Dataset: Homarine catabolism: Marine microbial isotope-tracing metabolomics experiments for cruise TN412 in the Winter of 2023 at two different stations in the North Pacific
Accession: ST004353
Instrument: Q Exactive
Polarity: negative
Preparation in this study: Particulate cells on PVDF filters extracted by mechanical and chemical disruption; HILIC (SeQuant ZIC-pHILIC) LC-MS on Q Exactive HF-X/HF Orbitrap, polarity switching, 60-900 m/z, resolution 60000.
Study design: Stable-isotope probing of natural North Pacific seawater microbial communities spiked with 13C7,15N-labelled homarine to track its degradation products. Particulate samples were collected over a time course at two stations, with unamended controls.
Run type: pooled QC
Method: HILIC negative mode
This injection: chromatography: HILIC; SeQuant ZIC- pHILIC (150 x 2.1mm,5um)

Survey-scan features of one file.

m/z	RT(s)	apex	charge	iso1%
85.998	5	3.8e5	-	-
100.039	5	2.4e5	-	-
112.998	5	1.6e5	-	-
101.982	5	7.2e4	-	-
198.023	5	6.8e4	-	-
63.991	5	6.7e4	-	-
97.028	5	5.0e4	-	-
135.944	8	3.8e5	-	-
224.906	8	3.5e5	-	-
392.855	8	3.1e5	-	-
158.934	8	2.5e5	-	-
330.871	8	2.4e5	-	-
264.899	8	2.4e5	-	-
370.863	8	2.3e5	-	-
118.951	8	2.1e5	-	-
555.808	8	1.6e5	-	-
98.955	8	1.3e5	-	-
420.864	8	1.2e5	-	-
137.940	8	1.1e5	-	-
498.819	8	1.0e5	-	-
114.935	8	9.0e4	-	-
791.740	9	3.6e5	-	-
100.000	9	3.1e5	-	-
202.952	9	2.4e5	-	-
754.082	9	2.3e5	-	-
767.413	9	2.2e5	-	-
117.018	9	1.9e5	-	-
643.797	9	1.4e5	-	-
454.352	9	1.3e5	-	-
249.970	9	1.3e5	-	-
749.761	9	1.1e5	-	-
772.746	9	9.8e4	-	-
102.989	9	7.9e4	-	-
378.886	10	1.9e5	-	-
760.753	10	1.6e5	-	-
739.260	10	1.4e5	-	-
124.039	10	5.4e4	-	-
802.740	10	2.0e5	-	-
256.236	10	1.1e5	-	-
621.815	10	1.1e5	-	-
118.040	10	9.4e4	-	-
560.316	11	2.8e5	-	-
732.092	11	2.8e5	-	-
580.313	11	2.0e5	-	-
719.263	11	2.0e5	2	66
633.795	11	1.9e5	-	-
838.055	11	1.8e5	-	-
707.769	11	1.6e5	-	-
860.046	11	1.4e5	-	-
336.327	11	1.1e5	-	-
389.877	11	1.0e5	-	-
537.832	11	8.2e4	-	-
190.943	12	1.8e5	-	-
772.244	12	1.1e5	-	-
124.001	12	8.8e4	-	-
548.828	12	7.3e4	-	-
527.830	12	6.7e4	-	-
813.735	12	6.6e4	-	-
402.372	12	5.6e4	-	-
686.778	13	8.6e4	-	-
655.289	13	8.5e4	-	-
683.440	14	2.7e5	-	-
61.036	14	1.2e5	-	-
111.055	15	1.7e5	-	-
185.976	15	9.3e4	-	-
61.027	16	8.1e4	-	-
138.019	18	5.6e4	-	-
124.038	18	5.5e4	-	-
87.008	19	6.3e4	-	-
117.091	21	1.2e5	-	-
167.960	21	7.2e4	-	-
157.011	21	5.7e4	-	-
61.004	22	7.2e4	-	-
101.988	22	6.9e4	-	-
82.040	23	3.8e5	-	-
110.035	23	1.6e5	-	-
61.017	24	3.4e5	-	-
92.024	24	2.5e5	-	-
121.051	24	1.6e5	-	-
134.035	24	1.5e5	-	-
235.121	24	8.0e4	-	-
162.066	24	6.1e4	-	-
214.080	24	1.6e5	-	-
118.040	24	1.5e5	-	-
93.008	24	8.6e4	-	-
159.067	24	8.1e4	-	-
113.034	24	5.3e4	-	-
377.983	25	1.1e5	-	-
211.912	25	6.5e4	-	-
134.894	26	4.8e4	-	-
115.039	26	4.7e4	-	-
168.049	26	4.5e4	-	-
186.078	27	7.1e4	-	-
330.871	27	6.6e4	-	-
767.413	27	5.7e4	-	-
739.260	28	4.7e4	-	-
140.933	28	3.9e4	-	-
123.970	30	9.5e4	-	-
312.011	31	9.1e4	-	-
61.998	32	1.1e5	-	-
370.863	32	5.7e4	-	-
212.236	33	5.0e4	-	-
144.056	33	4.9e4	-	-
61.115	35	1.9e5	-	-
418.851	35	7.0e4	-	-
61.036	36	1.0e5	-	-
146.024	36	5.3e4	-	-
417.976	39	5.6e4	-	-
80.916	40	5.0e4	-	-
66.008	41	3.1e5	-	-
145.051	41	2.3e5	-	-
67.029	41	1.0e5	-	-
69.008	41	7.9e4	-	-
72.008	41	6.1e4	-	-
89.023	41	5.6e4	-	-
125.035	41	5.4e4	-	-
161.046	41	5.4e4	-	-
162.078	41	5.0e4	-	-
300.979	42	4.1e4	-	-
754.083	43	5.9e4	-	-
133.051	44	1.7e5	-	-
130.040	44	1.6e5	-	-
171.067	44	1.4e5	-	-
118.040	44	1.4e5	-	-
134.894	44	4.9e4	-	-
82.040	45	4.1e5	-	-
732.093	45	4.6e4	-	-
212.017	45	4.6e4	-	-
212.235	45	4.4e4	-	-
61.017	46	2.2e5	-	-
107.037	46	5.3e4	-	-
161.083	46	4.9e4	-	-
311.169	46	4.8e4	-	-
136.051	48	1.8e5	-	-
157.051	48	1.1e5	-	-
94.029	48	4.9e4	-	-
272.019	49	7.3e4	-	-
114.935	50	5.4e4	-	-
124.000	52	6.2e4	-	-
61.028	53	4.4e4	-	-
337.906	53	4.3e4	-	-
198.078	53	5.5e4	-	-
146.024	53	4.4e4	-	-
221.155	53	3.9e4	-	-
61.036	54	8.9e4	-	-
61.037	55	5.4e4	-	-
72.008	56	5.7e4	-	-
161.082	56	4.9e4	-	-
69.008	61	7.6e4	-	-
116.024	61	5.1e4	-	-
172.062	61	5.0e4	-	-
295.405	62	4.8e4	-	-
61.003	63	6.4e4	-	-
368.884	63	5.2e4	-	-
613.800	64	5.5e4	-	-
100.001	64	4.0e4	-	-
149.046	64	3.7e4	-	-
124.001	65	6.6e4	-	-
61.005	65	5.2e4	-	-
212.876	65	3.6e4	-	-
162.078	66	4.1e4	-	-
61.036	68	8.1e4	-	-
683.439	68	5.0e4	-	-
138.019	68	4.6e4	-	-
190.073	68	4.1e4	-	-
337.906	69	5.0e4	-	-
133.040	69	4.2e4	-	-
123.970	69	4.2e4	-	-
61.027	70	6.2e4	-	-
125.035	70	3.8e4	-	-
61.017	71	3.1e5	-	-
211.912	73	6.9e4	-	-
165.040	74	4.0e4	-	-
212.235	77	4.5e4	-	-
417.976	77	4.3e4	-	-
283.630	77	4.0e4	-	-
107.037	77	4.0e4	-	-
84.044	77	3.7e4	-	-
72.008	78	5.0e4	-	-
429.073	78	3.8e4	-	-
227.033	79	3.8e4	-	-
61.027	80	6.9e4	-	-
71.013	80	4.0e4	-	-
61.043	80	3.7e4	-	-
82.040	81	4.0e5	-	-
351.045	81	2.4e5	-	-
205.159	81	1.7e5	-	-
95.024	81	1.4e5	-	-
76.987	81	7.9e4	-	-
69.008	81	7.9e4	-	-
149.046	81	7.4e4	-	-
365.060	81	7.4e4	-	-
108.019	81	6.9e4	-	-
121.040	81	6.2e4	-	-
96.976	81	4.5e4	-	-
250.036	81	3.7e4	-	-
141.000	82	1.1e5	-	-
315.064	82	9.4e4	-	-
187.062	82	4.2e4	-	-
135.055	82	3.7e4	-	-
